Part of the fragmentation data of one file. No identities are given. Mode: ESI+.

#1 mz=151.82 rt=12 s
| m/z | rel. int. |
| :--- | :--- |
| 88.87 | 999 |
| 146.66 | 881 |
| 137.88 | 639 |
| 125.78 | 140 |
| 134.99 | 133 |
| 110.94 | 129 |
| 133.04 | 92 |
| 60.86 | 54 |
| 116.88 | 49 |

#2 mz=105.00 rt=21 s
| m/z | rel. int. |
| :--- | :--- |
| 99.77 | 999 |
| 90.94 | 490 |
| 63.84 | 406 |

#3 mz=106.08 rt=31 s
| m/z | rel. int. |
| :--- | :--- |
| 87.96 | 999 |
| 59.90 | 437 |
| 99.82 | 171 |

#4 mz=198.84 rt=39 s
| m/z | rel. int. |
| :--- | :--- |
| 167.01 | 999 |
| 162.73 | 583 |
| 110.96 | 457 |
| 181.01 | 346 |
| 138.96 | 172 |
| 130.90 | 117 |
| 155.00 | 114 |
| 153.95 | 85 |
| 166.05 | 75 |
| 180.09 | 32 |

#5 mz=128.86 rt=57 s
| m/z | rel. int. |
| :--- | :--- |
| 123.33 | 999 |
| 116.91 | 983 |
| 125.86 | 780 |
| 114.41 | 538 |
| 111.05 | 261 |
| 82.91 | 51 |

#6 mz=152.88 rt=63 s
| m/z | rel. int. |
| :--- | :--- |
| 146.75 | 999 |
| 88.94 | 918 |
| 134.99 | 854 |
| 138.00 | 440 |
| 110.93 | 328 |
| 125.82 | 118 |
| 68.95 | 92 |
| 134.00 | 37 |

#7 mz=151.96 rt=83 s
| m/z | rel. int. |
| :--- | :--- |
| 110.85 | 999 |
| 88.84 | 859 |
| 146.78 | 763 |
| 135.03 | 608 |
| 137.93 | 541 |
| 63.88 | 262 |
| 125.87 | 99 |
| 134.05 | 66 |
| 60.87 | 28 |
| 133.05 | 26 |

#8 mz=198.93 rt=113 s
| m/z | rel. int. |
| :--- | :--- |
| 110.95 | 999 |
| 167.02 | 950 |
| 162.78 | 469 |
| 181.04 | 381 |
| 130.87 | 216 |
| 139.00 | 117 |
| 154.96 | 74 |
| 166.05 | 69 |
| 124.95 | 68 |
| 180.00 | 36 |

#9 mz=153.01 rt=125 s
| m/z | rel. int. |
| :--- | :--- |
| 88.95 | 999 |
| 146.71 | 996 |
| 137.99 | 423 |
| 135.00 | 375 |
| 120.99 | 121 |
| 134.09 | 112 |
| 68.91 | 110 |
| 147.36 | 42 |
| 111.00 | 30 |

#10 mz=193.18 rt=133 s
| m/z | rel. int. |
| :--- | :--- |
| 156.75 | 999 |
| 148.00 | 257 |
| 134.98 | 250 |
| 175.05 | 159 |
| 132.96 | 136 |
| 157.55 | 25 |

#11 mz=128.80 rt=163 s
| m/z | rel. int. |
| :--- | :--- |
| 116.93 | 999 |
| 123.31 | 999 |
| 125.82 | 902 |
| 114.41 | 648 |
| 107.95 | 109 |
| 110.95 | 102 |
| 82.96 | 95 |
| 112.00 | 40 |

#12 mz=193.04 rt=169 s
| m/z | rel. int. |
| :--- | :--- |
| 156.75 | 999 |
| 148.02 | 246 |
| 134.91 | 185 |
| 174.97 | 121 |
| 132.90 | 71 |
| 118.95 | 43 |

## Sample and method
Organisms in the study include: Dunaliella tertiolecta, Alteromonas spp. TW2, Alteromonas spp. TW7, Alteromonas spp. ALT199
MS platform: LTQ FT
Preparation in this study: Samples collected on wafers and analysed by nanoDESI-MS on an LTQ FT, in two m/z ranges (100-500 and 500-2000).
Study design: Sea water aerosol wafer samples and microbial cultures were analysed by nanoDESI-MS. Samples include filtered seawater, whole seawater, algae, and bacteria with media with or without phytoplankton. The design compares sample types rather than an intervention.
Material: whole seawater
Method: nanoDESI, m/z 100-500
Data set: Microbial Sea Water Aerosol Wafer Collection NanoDESI-MS (CAICE)
Accession: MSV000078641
